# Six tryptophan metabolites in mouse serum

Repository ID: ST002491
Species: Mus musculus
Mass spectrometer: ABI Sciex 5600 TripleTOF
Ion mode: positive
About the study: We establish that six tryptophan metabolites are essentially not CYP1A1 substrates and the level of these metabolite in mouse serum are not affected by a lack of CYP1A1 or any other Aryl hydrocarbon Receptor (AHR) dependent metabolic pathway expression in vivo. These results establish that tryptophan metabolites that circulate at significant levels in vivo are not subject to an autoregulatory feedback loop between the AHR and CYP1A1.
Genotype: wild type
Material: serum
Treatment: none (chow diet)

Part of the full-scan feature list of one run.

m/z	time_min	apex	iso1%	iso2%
904.5461	7.77	3.9e2	-	-
957.5827	7.77	3.8e2	-	-
863.8715	7.77	3.6e2	-	-
936.3253	7.77	3.3e2	-	-
102.0907	7.77	2.6e2	-	-
155.1060	7.81	9.7e2	-	-
361.2191	7.81	6.2e2	-	-
848.5283	7.81	5.8e2	-	-
882.5403	7.81	4.8e2	-	-
842.2677	7.81	4.7e2	-	-
112.9550	7.81	4.4e2	-	-
877.5419	7.81	3.7e2	-	-
908.5562	7.81	3.4e2	-	-
860.5185	7.81	2.5e2	-	-
838.5163	7.86	6.1e2	64	37
922.5549	7.86	5.2e2	-	-
894.5493	7.86	5.0e2	-	-
988.6094	7.86	4.3e2	-	-
974.6056	7.86	3.8e2	-	-
911.5572	7.86	3.2e2	-	-
311.1462	7.90	1.9e3	-	-
905.1592	7.90	2.4e2	-	-
479.2817	7.94	1.7e3	22	-
786.7415	7.94	6.0e2	50	-
842.0205	7.94	5.1e2	123	-
922.3226	7.94	4.8e2	-	-
980.8607	7.94	4.6e2	-	-
950.3465	7.94	4.1e2	-	-
983.5939	7.94	3.9e2	-	-
927.3701	7.94	3.7e2	-	-
879.5366	7.94	3.4e2	-	-
959.2351	7.94	2.2e2	-	-
597.3452	7.99	1.0e3	-	-
949.5825	7.99	8.7e2	-	-
980.6001	7.99	6.7e2	-	-
973.5878	7.99	6.7e2	-	-
971.8024	7.99	6.4e2	-	-
870.0393	7.99	6.2e2	86	-
994.0126	7.99	6.2e2	-	-
870.2925	7.99	6.1e2	-	-
